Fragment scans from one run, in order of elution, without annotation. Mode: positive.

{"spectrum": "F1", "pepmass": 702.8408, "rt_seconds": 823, "data": [[198.957, 5], [200.954, 6], [225.061, 9], [226.952, 100], [236.976, 5], [265.045, 5], [288.934, 12], [293.039, 4], [294.946, 7], [352.898, 6], [361.027, 11], [362.918, 10], [362.929, 13], [366.981, 5], [374.191, 4], [412.985, 4], [424.970, 4], [430.913, 63], [430.934, 9], [431.922, 15], [498.821, 6], [498.905, 12], [498.930, 6], [518.982, 4], [556.845, 5], [557.963, 4], [566.888, 7], [634.880, 5]]}

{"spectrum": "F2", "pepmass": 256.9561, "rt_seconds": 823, "data": [[204.006, 61], [209.107, 100], [217.229, 44], [225.069, 75], [225.956, 72], [230.247, 58], [239.755, 44], [240.144, 72], [241.879, 67], [242.115, 86], [248.275, 31], [255.072, 83]]}

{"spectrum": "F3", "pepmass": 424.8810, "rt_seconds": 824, "data": [[195.125, 4], [203.073, 5], [218.919, 10], [220.934, 18], [226.956, 7], [239.154, 12], [239.167, 16], [244.096, 4], [245.118, 100], [245.154, 8], [245.179, 6], [246.113, 17], [246.141, 7], [288.930, 16], [288.947, 4], [290.892, 4], [307.208, 4], [315.310, 3], [331.331, 4], [336.969, 4], [351.229, 7], [357.146, 8], [362.052, 4], [365.123, 4], [365.193, 4], [407.330, 4], [408.137, 3], [409.270, 4]]}

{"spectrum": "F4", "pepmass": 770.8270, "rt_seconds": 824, "data": [[216.927, 5], [220.935, 5], [225.054, 20], [226.951, 100], [242.924, 4], [242.939, 4], [288.921, 5], [293.042, 6], [306.896, 6], [312.899, 4], [361.034, 14], [362.925, 16], [382.998, 5], [430.916, 18], [430.935, 7], [430.948, 5], [481.851, 5], [486.898, 4], [497.014, 5], [498.900, 9], [566.882, 10], [566.900, 9], [566.923, 5], [587.584, 5], [593.702, 4], [634.873, 10], [634.888, 9], [637.026, 5]]}

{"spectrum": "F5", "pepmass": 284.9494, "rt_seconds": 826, "data": [[197.129, 76], [198.924, 46], [199.047, 76], [200.199, 100], [203.108, 51], [212.948, 49], [215.860, 59], [226.166, 30], [226.915, 32], [231.019, 92], [232.140, 68], [235.132, 73], [242.739, 32], [250.179, 81], [250.875, 35], [251.911, 57], [252.213, 73], [283.225, 76]]}

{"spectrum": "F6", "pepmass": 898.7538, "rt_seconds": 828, "data": [[198.953, 13], [225.054, 12], [226.954, 64], [226.969, 19], [226.985, 6], [242.921, 9], [242.935, 8], [245.230, 6], [261.225, 5], [263.239, 18], [264.240, 9], [336.940, 8], [362.927, 12], [424.935, 5], [430.915, 9], [480.856, 8], [566.876, 10], [566.883, 8], [599.510, 41], [600.508, 47], [601.524, 100], [601.559, 19], [601.597, 6], [602.520, 17], [602.541, 27], [603.527, 18], [881.758, 8], [895.700, 11]]}

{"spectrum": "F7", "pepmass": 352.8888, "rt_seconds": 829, "data": [[203.070, 35], [203.080, 27], [208.906, 24], [210.196, 24], [216.921, 100], [220.879, 25], [226.903, 33], [226.951, 32], [226.986, 23], [231.899, 30], [232.919, 25], [245.125, 45], [259.068, 25], [267.896, 52], [268.902, 25], [269.032, 25], [276.877, 21], [289.210, 28], [305.868, 25], [308.040, 27], [309.969, 29], [317.293, 33], [319.220, 21], [321.332, 21], [338.334, 27], [338.352, 38], [351.157, 25], [351.252, 34]]}

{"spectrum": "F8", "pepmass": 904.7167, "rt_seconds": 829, "data": [[198.955, 12], [216.925, 15], [225.055, 20], [226.953, 100], [227.963, 7], [253.952, 8], [263.233, 7], [265.263, 7], [362.924, 17], [362.941, 11], [430.914, 22], [452.921, 7], [498.908, 19], [599.509, 11], [601.493, 10], [601.518, 26], [601.537, 17], [602.519, 8], [602.544, 16], [604.528, 9], [621.484, 9], [621.492, 15], [621.497, 9], [623.508, 37], [624.516, 12], [704.862, 7], [900.819, 9], [902.789, 12]]}

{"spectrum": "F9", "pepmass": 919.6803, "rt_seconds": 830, "data": [[216.927, 12], [225.053, 11], [226.952, 100], [227.958, 6], [242.929, 8], [243.955, 6], [263.746, 5], [267.966, 5], [279.971, 5], [281.907, 6], [311.023, 6], [318.200, 5], [336.923, 7], [346.893, 5], [362.932, 17], [372.868, 6], [421.962, 5], [430.910, 23], [446.986, 7], [503.832, 7], [572.892, 6], [647.904, 5], [702.858, 5], [721.640, 7], [736.873, 6], [803.879, 5], [825.577, 5], [875.839, 8]]}

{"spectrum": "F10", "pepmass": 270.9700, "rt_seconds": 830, "data": [[197.093, 11], [201.095, 8], [204.956, 11], [209.030, 6], [213.158, 10], [223.879, 17], [224.069, 10], [225.050, 100], [225.108, 9], [226.060, 11], [226.124, 14], [226.145, 9], [231.808, 5], [237.148, 9], [238.149, 9], [240.147, 6], [248.950, 7], [249.096, 9], [252.132, 9], [254.217, 11], [255.217, 11], [261.045, 14], [269.168, 13]]}

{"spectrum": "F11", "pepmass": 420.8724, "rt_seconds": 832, "data": [[205.103, 9], [212.981, 8], [216.928, 35], [216.945, 16], [218.911, 9], [220.934, 14], [225.056, 14], [226.053, 8], [226.953, 100], [235.184, 8], [239.076, 8], [240.978, 8], [254.976, 14], [255.986, 13], [259.147, 8], [267.986, 8], [270.982, 8], [284.999, 16], [287.041, 9], [291.848, 8], [306.945, 8], [311.048, 8], [327.018, 9], [343.997, 8], [363.224, 8], [375.880, 8], [377.000, 8], [380.952, 9]]}

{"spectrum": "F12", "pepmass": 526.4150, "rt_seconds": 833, "data": [[198.954, 13], [198.965, 25], [211.986, 7], [221.135, 15], [225.052, 25], [226.953, 59], [226.970, 13], [226.993, 7], [256.957, 11], [265.044, 18], [275.889, 12], [299.018, 7], [307.037, 7], [327.202, 100], [330.215, 7], [334.932, 21], [358.789, 8], [370.935, 7], [374.937, 7], [377.205, 7], [395.988, 8], [398.903, 7], [407.101, 11], [415.852, 7], [457.064, 7], [457.168, 10], [458.181, 7], [462.516, 7]]}

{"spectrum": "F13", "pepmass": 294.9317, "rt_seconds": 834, "data": [[197.981, 23], [203.069, 19], [203.082, 19], [209.950, 10], [220.940, 10], [225.050, 79], [225.075, 28], [226.953, 100], [226.965, 78], [227.053, 25], [228.044, 10], [232.205, 13], [234.117, 23], [235.095, 27], [235.191, 19], [237.865, 17], [254.867, 10], [259.211, 21], [263.984, 9], [266.073, 20], [267.085, 10], [283.963, 21]]}

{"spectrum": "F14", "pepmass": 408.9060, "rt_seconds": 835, "data": [[195.124, 79], [197.050, 23], [200.061, 20], [202.991, 38], [204.965, 32], [219.904, 24], [225.069, 22], [226.952, 37], [238.884, 25], [245.149, 23], [272.950, 100], [275.118, 19], [276.022, 20], [292.937, 20], [295.966, 23], [303.046, 23], [311.048, 27], [312.032, 21], [313.047, 19], [320.002, 19], [320.238, 21], [339.419, 20], [343.021, 21], [358.038, 19], [359.253, 20], [379.021, 35], [379.039, 40], [381.029, 29]]}

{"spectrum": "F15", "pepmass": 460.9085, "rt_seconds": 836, "data": [[197.196, 16], [198.957, 93], [200.951, 21], [225.053, 27], [225.076, 30], [226.051, 18], [226.950, 100], [226.967, 19], [266.943, 33], [272.943, 13], [273.913, 15], [281.004, 14], [284.946, 14], [296.967, 14], [299.940, 14], [308.911, 13], [317.174, 13], [324.939, 14], [328.933, 16], [334.930, 14], [344.338, 15], [361.033, 18], [390.878, 22], [406.796, 13], [413.953, 15], [414.006, 14], [426.022, 15], [429.361, 15]]}

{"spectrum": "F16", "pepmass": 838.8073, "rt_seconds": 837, "data": [[200.953, 6], [216.926, 10], [225.049, 9], [226.952, 100], [226.970, 13], [226.998, 8], [253.949, 3], [294.942, 6], [306.897, 3], [306.914, 4], [362.911, 6], [362.933, 11], [397.858, 4], [414.888, 3], [420.876, 5], [430.915, 12], [431.930, 5], [460.951, 4], [498.897, 8], [502.859, 3], [534.857, 4], [564.999, 4], [566.898, 8], [568.888, 3], [586.964, 5], [696.943, 5], [702.862, 11], [706.811, 3]]}

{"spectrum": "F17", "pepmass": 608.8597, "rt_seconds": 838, "data": [[198.957, 9], [200.952, 29], [200.974, 14], [204.969, 6], [210.979, 11], [216.922, 29], [216.931, 20], [225.055, 58], [225.071, 9], [226.050, 7], [226.953, 100], [227.960, 10], [265.048, 8], [294.919, 9], [294.931, 10], [320.973, 7], [336.928, 63], [337.939, 8], [362.925, 18], [378.970, 8], [404.913, 65], [412.893, 11], [420.991, 6], [451.020, 8], [456.910, 7], [472.906, 37], [472.926, 16], [591.577, 8]]}

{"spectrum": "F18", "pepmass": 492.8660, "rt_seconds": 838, "data": [[218.923, 14], [220.875, 7], [225.051, 20], [226.947, 18], [226.959, 8], [244.228, 8], [247.035, 7], [281.985, 7], [285.963, 11], [288.924, 100], [290.866, 8], [298.862, 7], [299.815, 7], [313.806, 7], [327.024, 11], [328.850, 7], [346.848, 7], [356.933, 11], [357.806, 7], [388.757, 7], [395.002, 10], [408.938, 7], [420.344, 7], [423.001, 9], [432.939, 8], [443.048, 7], [446.959, 9], [466.005, 8]]}

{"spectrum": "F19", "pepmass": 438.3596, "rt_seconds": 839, "data": [[195.123, 18], [202.997, 6], [210.186, 10], [216.927, 6], [226.947, 7], [227.199, 6], [232.908, 30], [232.952, 7], [234.895, 6], [236.877, 7], [239.149, 100], [239.173, 22], [240.168, 6], [242.925, 11], [244.955, 6], [288.921, 6], [293.262, 6], [296.190, 6], [300.898, 9], [301.211, 7], [304.962, 9], [306.130, 8], [311.129, 9], [324.978, 8], [325.014, 15], [341.984, 7], [377.184, 7], [382.941, 7]]}

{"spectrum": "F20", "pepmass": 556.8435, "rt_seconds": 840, "data": [[200.954, 10], [206.962, 10], [216.923, 21], [216.938, 9], [225.056, 29], [225.070, 15], [226.951, 100], [226.974, 11], [226.979, 11], [227.054, 14], [232.905, 8], [247.035, 8], [254.976, 14], [255.975, 9], [265.048, 9], [284.995, 11], [288.926, 24], [294.929, 9], [327.015, 8], [336.930, 17], [351.001, 10], [352.901, 38], [362.932, 12], [372.236, 9], [420.879, 9], [444.981, 14], [479.765, 8], [489.806, 20]]}

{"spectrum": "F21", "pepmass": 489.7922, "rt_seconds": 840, "data": [[200.952, 30], [216.925, 63], [225.056, 56], [226.950, 100], [226.982, 16], [227.952, 30], [238.898, 11], [257.975, 11], [266.957, 12], [270.982, 16], [284.988, 11], [285.937, 11], [288.934, 21], [305.093, 10], [316.036, 10], [334.930, 11], [336.821, 10], [346.982, 11], [352.902, 17], [356.919, 16], [361.051, 14], [362.933, 11], [394.993, 11], [422.999, 23], [428.854, 11], [436.320, 12], [457.072, 16], [462.003, 12]]}

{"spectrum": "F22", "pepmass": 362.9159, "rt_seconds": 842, "data": [[194.924, 4], [194.984, 5], [196.164, 4], [198.859, 4], [198.897, 5], [214.988, 8], [224.901, 6], [225.054, 44], [225.069, 6], [225.085, 6], [226.952, 100], [227.011, 6], [232.081, 5], [232.912, 4], [248.879, 5], [260.922, 7], [262.001, 5], [268.899, 5], [283.267, 5], [294.882, 6], [294.947, 6], [296.867, 5], [296.954, 5], [317.063, 5], [317.202, 4], [336.928, 11], [337.017, 6], [360.321, 6]]}

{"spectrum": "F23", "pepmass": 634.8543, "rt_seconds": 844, "data": [[216.925, 6], [220.935, 6], [225.051, 29], [225.065, 10], [226.951, 100], [226.992, 5], [227.960, 14], [268.906, 6], [285.818, 7], [293.039, 5], [294.929, 10], [294.940, 5], [315.021, 6], [361.029, 31], [362.926, 81], [362.966, 6], [388.919, 5], [430.913, 52], [431.926, 6], [434.928, 5], [438.895, 5], [454.871, 5], [457.900, 6], [472.914, 6], [497.024, 6], [498.902, 10], [501.932, 6], [507.004, 5]]}

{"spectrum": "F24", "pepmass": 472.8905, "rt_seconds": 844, "data": [[198.902, 17], [198.959, 28], [200.955, 100], [200.980, 18], [205.800, 15], [225.000, 20], [225.050, 31], [226.898, 15], [226.953, 84], [227.961, 19], [236.898, 15], [254.890, 33], [268.943, 24], [270.983, 30], [271.027, 21], [272.943, 17], [291.174, 17], [328.992, 16], [336.919, 24], [337.346, 16], [339.213, 16], [357.038, 20], [362.926, 28], [363.791, 15], [379.031, 18], [381.798, 17], [439.309, 15], [470.336, 20]]}

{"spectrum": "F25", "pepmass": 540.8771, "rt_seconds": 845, "data": [[200.955, 70], [220.968, 10], [225.053, 17], [226.952, 86], [240.909, 9], [265.048, 13], [267.099, 12], [267.125, 8], [267.210, 7], [278.962, 7], [311.040, 8], [315.024, 9], [327.197, 25], [327.224, 10], [330.843, 11], [335.028, 8], [335.086, 7], [336.928, 100], [336.957, 10], [362.930, 20], [367.037, 8], [382.814, 8], [388.928, 12], [404.914, 36], [405.923, 10], [472.905, 10], [481.819, 8], [487.821, 16]]}

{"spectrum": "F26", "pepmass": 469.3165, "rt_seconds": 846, "data": [[200.951, 41], [206.904, 13], [221.137, 21], [226.952, 30], [226.969, 16], [227.207, 12], [236.976, 18], [245.118, 17], [248.891, 13], [256.110, 13], [262.923, 19], [262.946, 13], [262.968, 12], [265.969, 13], [266.984, 17], [270.952, 13], [283.179, 100], [284.949, 41], [288.917, 22], [288.939, 24], [294.961, 12], [330.908, 19], [335.014, 13], [343.878, 13], [350.902, 13], [382.929, 17], [412.998, 12], [443.838, 13]]}

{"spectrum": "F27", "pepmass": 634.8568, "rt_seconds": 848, "data": [[216.919, 11], [225.052, 19], [226.060, 5], [226.952, 100], [232.889, 3], [242.930, 4], [256.971, 5], [264.930, 3], [268.903, 7], [294.937, 4], [294.949, 4], [294.976, 4], [306.898, 4], [339.010, 4], [361.028, 10], [362.035, 4], [362.929, 63], [362.986, 5], [414.979, 4], [430.916, 41], [431.923, 6], [444.898, 5], [474.925, 4], [492.999, 4], [497.011, 4], [498.906, 7], [565.962, 3], [566.891, 4]]}

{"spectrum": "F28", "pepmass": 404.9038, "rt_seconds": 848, "data": [[198.947, 30], [200.953, 100], [203.069, 25], [209.099, 26], [220.956, 44], [222.902, 30], [222.931, 24], [225.044, 29], [225.057, 48], [226.938, 24], [226.951, 36], [226.961, 39], [227.021, 35], [267.095, 52], [268.877, 46], [270.020, 30], [285.026, 25], [295.118, 24], [299.148, 31], [324.964, 25], [327.696, 28], [339.044, 24], [346.956, 24], [348.992, 24], [360.321, 46], [381.274, 34], [403.229, 25], [403.302, 27]]}

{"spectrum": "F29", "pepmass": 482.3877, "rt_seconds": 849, "data": [[195.123, 8], [199.008, 8], [200.955, 11], [225.057, 30], [226.951, 32], [226.964, 14], [227.963, 11], [253.854, 10], [278.906, 9], [279.124, 8], [283.175, 100], [285.810, 8], [293.029, 8], [301.169, 9], [301.211, 12], [303.066, 8], [314.820, 9], [336.795, 9], [340.825, 9], [344.994, 8], [361.023, 16], [362.930, 15], [377.202, 8], [387.983, 35], [422.795, 8], [423.318, 8], [436.850, 12], [442.806, 9]]}

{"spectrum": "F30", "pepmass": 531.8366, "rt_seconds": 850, "data": [[198.963, 10], [200.953, 19], [200.970, 14], [225.058, 18], [225.070, 9], [226.951, 100], [226.972, 19], [247.031, 10], [265.046, 19], [288.968, 11], [294.796, 13], [311.043, 12], [328.902, 13], [329.219, 32], [329.261, 13], [336.804, 13], [336.929, 22], [340.003, 9], [354.811, 18], [361.032, 13], [362.925, 12], [370.926, 9], [408.790, 12], [415.287, 11], [418.940, 11], [470.222, 9], [471.805, 11], [489.805, 16]]}

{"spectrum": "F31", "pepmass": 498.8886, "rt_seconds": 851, "data": [[216.930, 2], [225.053, 21], [226.055, 4], [226.953, 100], [227.028, 2], [233.048, 2], [242.919, 2], [262.801, 2], [283.166, 5], [293.046, 5], [294.934, 4], [294.946, 9], [308.923, 3], [319.948, 2], [325.017, 2], [327.189, 2], [361.032, 11], [362.029, 2], [362.934, 13], [363.005, 2], [363.028, 2], [363.108, 2], [414.964, 3], [430.921, 2], [441.297, 2], [450.211, 2], [450.895, 3], [480.532, 2]]}

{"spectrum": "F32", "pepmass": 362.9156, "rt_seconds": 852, "data": [[195.061, 10], [195.120, 6], [197.005, 8], [198.192, 8], [200.971, 8], [208.882, 6], [217.024, 7], [225.051, 66], [225.067, 17], [226.951, 100], [226.965, 31], [227.048, 8], [249.130, 7], [256.998, 8], [263.887, 8], [265.063, 7], [267.130, 7], [269.058, 7], [276.880, 9], [292.859, 6], [292.921, 8], [294.877, 8], [295.958, 8], [315.008, 7], [321.022, 8], [323.988, 7], [331.284, 8], [335.045, 8]]}

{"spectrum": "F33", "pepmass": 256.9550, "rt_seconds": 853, "data": [[195.033, 69], [196.957, 27], [199.021, 58], [205.153, 58], [206.931, 27], [209.079, 53], [211.113, 60], [219.212, 47], [223.172, 100], [228.182, 62], [239.144, 69], [255.063, 49], [255.170, 60], [255.182, 38]]}

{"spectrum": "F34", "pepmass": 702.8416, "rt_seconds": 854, "data": [[225.050, 7], [225.065, 4], [226.951, 100], [226.974, 8], [227.960, 4], [267.108, 3], [293.041, 5], [294.919, 7], [314.901, 3], [331.930, 3], [361.030, 15], [362.927, 13], [427.897, 3], [429.017, 4], [430.916, 74], [431.929, 6], [441.860, 3], [480.966, 3], [496.297, 3], [498.885, 7], [498.904, 22], [498.944, 4], [538.085, 4], [540.923, 4], [554.500, 3], [566.889, 14], [634.832, 3], [635.879, 3]]}

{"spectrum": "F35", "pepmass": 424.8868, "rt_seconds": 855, "data": [[195.150, 3], [203.070, 18], [218.868, 3], [218.925, 4], [220.935, 26], [220.955, 5], [221.936, 4], [225.053, 3], [226.955, 6], [233.080, 3], [239.145, 11], [244.187, 3], [245.118, 100], [245.153, 4], [246.117, 9], [247.118, 5], [263.130, 7], [278.140, 3], [288.920, 17], [290.868, 3], [304.953, 3], [327.015, 9], [331.947, 3], [356.860, 4], [356.901, 3], [357.164, 4], [368.891, 3], [377.232, 3]]}

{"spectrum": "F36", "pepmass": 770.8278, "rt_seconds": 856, "data": [[198.957, 5], [225.057, 14], [226.953, 100], [228.954, 8], [242.925, 6], [242.936, 5], [288.924, 8], [293.047, 5], [294.941, 5], [306.895, 5], [356.909, 5], [361.032, 13], [362.925, 30], [420.892, 6], [430.919, 21], [431.937, 5], [432.988, 5], [444.911, 5], [498.893, 5], [498.916, 11], [564.972, 7], [566.885, 11], [632.989, 5], [634.875, 9], [636.954, 6], [638.859, 5], [657.878, 5], [723.841, 6]]}

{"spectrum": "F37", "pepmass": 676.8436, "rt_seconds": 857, "data": [[198.955, 11], [199.003, 12], [200.952, 42], [200.976, 13], [218.920, 11], [225.054, 42], [225.078, 13], [226.953, 100], [227.951, 11], [264.269, 11], [267.923, 12], [293.041, 18], [311.042, 10], [336.924, 22], [362.023, 10], [362.915, 11], [384.852, 10], [404.919, 40], [442.951, 12], [472.894, 39], [495.277, 10], [539.038, 12], [540.891, 16], [542.875, 11], [554.885, 11], [598.877, 13], [663.441, 17], [663.446, 11]]}

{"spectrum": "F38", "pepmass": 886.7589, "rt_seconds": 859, "data": [[200.955, 7], [226.951, 58], [226.988, 4], [242.927, 7], [242.998, 4], [245.221, 4], [245.246, 4], [263.237, 18], [294.941, 5], [336.927, 4], [362.926, 6], [420.884, 5], [430.904, 4], [589.481, 4], [589.520, 100], [589.555, 25], [589.579, 4], [589.614, 5], [590.524, 49], [590.574, 5], [591.531, 6], [599.509, 58], [600.503, 30], [600.541, 4], [601.520, 5], [611.506, 5], [663.845, 4], [870.757, 5]]}

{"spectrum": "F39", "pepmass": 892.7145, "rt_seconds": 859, "data": [[216.918, 7], [218.919, 7], [226.952, 100], [242.928, 12], [243.944, 6], [293.042, 7], [321.228, 6], [352.898, 7], [362.931, 12], [521.040, 7], [589.524, 18], [589.551, 12], [590.538, 9], [591.512, 8], [591.519, 13], [599.509, 15], [599.532, 6], [600.503, 10], [611.467, 7], [611.501, 35], [612.505, 17], [618.850, 8], [621.470, 13], [621.491, 7], [622.480, 6], [622.506, 8], [623.901, 6], [889.804, 7]]}

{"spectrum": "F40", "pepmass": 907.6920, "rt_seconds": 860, "data": [[218.916, 8], [218.938, 5], [226.952, 100], [227.958, 5], [242.918, 7], [256.965, 8], [281.903, 5], [294.942, 8], [342.930, 5], [344.977, 5], [362.926, 14], [363.032, 5], [374.876, 5], [420.882, 5], [430.921, 10], [431.900, 6], [452.881, 6], [465.229, 11], [498.894, 5], [567.897, 6], [592.906, 5], [660.895, 5], [702.851, 5], [746.939, 6], [797.546, 5], [862.834, 4], [885.117, 4], [898.553, 4]]}

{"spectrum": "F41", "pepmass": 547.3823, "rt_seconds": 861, "data": [[200.952, 4], [211.023, 3], [220.943, 4], [225.052, 7], [226.952, 36], [254.902, 5], [256.960, 3], [284.960, 4], [288.920, 8], [290.795, 3], [305.139, 100], [305.189, 4], [305.855, 6], [306.146, 13], [307.015, 4], [314.816, 6], [323.151, 22], [323.170, 5], [332.915, 4], [336.809, 4], [361.026, 11], [362.929, 6], [370.283, 3], [420.884, 5], [430.916, 5], [473.806, 3], [518.989, 4], [522.069, 5]]}

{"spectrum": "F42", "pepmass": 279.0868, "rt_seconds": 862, "data": [[194.979, 10], [194.997, 15], [196.135, 8], [197.131, 7], [201.047, 88], [201.132, 6], [202.052, 28], [204.951, 7], [205.019, 8], [208.884, 6], [210.978, 6], [218.194, 9], [219.060, 100], [220.065, 6], [220.081, 8], [220.102, 12], [223.046, 7], [232.028, 10], [232.114, 8], [233.069, 9], [236.039, 6], [242.072, 6], [245.068, 10], [245.229, 10], [261.189, 8], [261.224, 9], [262.219, 9], [263.152, 6]]}

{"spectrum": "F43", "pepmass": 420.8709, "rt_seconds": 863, "data": [[215.934, 13], [216.028, 9], [216.925, 53], [216.963, 9], [217.035, 9], [218.919, 26], [224.952, 10], [225.057, 16], [226.957, 100], [239.149, 10], [241.154, 10], [241.194, 8], [254.083, 10], [257.093, 10], [267.125, 9], [272.155, 9], [274.983, 8], [275.186, 9], [288.914, 8], [289.937, 9], [295.037, 9], [301.924, 10], [322.964, 15], [345.068, 9], [349.164, 9], [355.866, 10], [388.898, 10], [390.960, 10]]}

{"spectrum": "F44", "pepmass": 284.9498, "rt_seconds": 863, "data": [[196.118, 74], [199.068, 36], [199.953, 81], [206.106, 62], [211.098, 64], [213.131, 69], [216.112, 64], [216.922, 60], [216.997, 36], [217.092, 55], [223.098, 64], [225.051, 43], [225.062, 100], [226.949, 55], [229.155, 57], [235.189, 48], [241.953, 57], [243.109, 50], [245.118, 69], [245.142, 57], [252.200, 57], [253.101, 45], [253.115, 64], [267.108, 67], [269.171, 64]]}

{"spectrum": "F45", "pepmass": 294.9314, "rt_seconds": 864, "data": [[197.891, 14], [203.073, 17], [204.947, 10], [212.892, 7], [213.927, 7], [213.954, 5], [219.119, 9], [220.140, 11], [221.134, 22], [221.266, 5], [225.054, 100], [226.055, 8], [226.085, 9], [226.954, 80], [226.975, 6], [226.986, 11], [227.044, 17], [227.062, 8], [238.910, 10], [251.108, 9], [254.884, 10], [263.159, 11], [266.070, 5], [277.216, 8], [278.107, 6]]}

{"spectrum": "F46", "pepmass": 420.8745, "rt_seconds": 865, "data": [[195.122, 31], [203.067, 31], [216.924, 100], [217.007, 23], [218.917, 59], [218.938, 18], [221.173, 18], [225.054, 77], [226.954, 83], [233.086, 18], [238.038, 21], [242.122, 23], [243.167, 28], [250.986, 17], [254.975, 20], [259.169, 16], [268.952, 21], [288.920, 35], [290.887, 16], [293.160, 18], [306.996, 18], [327.021, 32], [350.894, 23], [352.826, 17], [352.901, 17], [368.342, 16], [393.826, 17], [393.941, 17]]}

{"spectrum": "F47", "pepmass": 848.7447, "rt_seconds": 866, "data": [[200.959, 6], [216.924, 12], [226.056, 8], [226.953, 100], [239.243, 13], [242.924, 12], [263.241, 9], [288.925, 15], [288.942, 9], [294.938, 10], [301.221, 8], [361.024, 16], [362.922, 18], [422.875, 5], [430.918, 15], [463.864, 6], [471.990, 6], [550.926, 7], [551.496, 15], [551.521, 17], [552.503, 18], [575.508, 69], [576.504, 18], [576.557, 5], [577.503, 7], [665.746, 5], [665.919, 5], [718.853, 6]]}

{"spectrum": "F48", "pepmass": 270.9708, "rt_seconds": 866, "data": [[201.128, 7], [208.205, 13], [209.192, 13], [218.943, 14], [223.121, 6], [225.051, 100], [226.062, 27], [226.124, 15], [234.159, 14], [235.203, 27], [237.151, 16], [237.167, 12], [238.092, 14], [241.144, 10], [243.057, 16], [253.008, 12], [268.749, 7]]}

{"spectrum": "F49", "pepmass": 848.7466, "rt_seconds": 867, "data": [[198.961, 6], [200.950, 20], [216.924, 20], [218.920, 8], [225.055, 6], [226.954, 100], [226.974, 14], [239.236, 13], [263.236, 8], [267.929, 12], [288.923, 8], [313.271, 8], [371.163, 6], [430.918, 12], [431.918, 7], [464.881, 5], [549.502, 7], [551.501, 35], [551.517, 24], [551.536, 14], [552.510, 18], [575.507, 69], [575.543, 6], [575.604, 6], [576.514, 39], [576.555, 8], [654.928, 6], [831.775, 5]]}

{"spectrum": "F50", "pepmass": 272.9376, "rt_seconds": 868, "data": [[199.120, 25], [199.144, 20], [211.091, 21], [211.153, 25], [211.211, 22], [217.098, 32], [217.164, 24], [219.210, 27], [220.902, 11], [225.051, 100], [225.071, 22], [226.060, 20], [226.170, 20], [226.889, 15], [234.952, 11], [240.144, 16], [243.133, 12], [252.969, 26], [254.173, 26], [255.180, 28], [256.269, 15], [257.123, 24], [257.285, 24], [268.029, 12], [271.116, 10]]}

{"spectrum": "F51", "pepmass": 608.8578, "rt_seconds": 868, "data": [[198.955, 15], [200.954, 64], [216.915, 12], [225.054, 17], [226.060, 11], [226.951, 100], [226.982, 10], [268.930, 11], [272.951, 11], [282.126, 8], [306.852, 8], [309.287, 14], [333.025, 10], [336.927, 55], [336.945, 21], [336.964, 10], [361.023, 13], [362.929, 13], [404.916, 31], [420.880, 11], [430.915, 9], [446.905, 9], [456.988, 10], [472.903, 20], [498.915, 8], [499.921, 7], [539.862, 7], [569.396, 10]]}
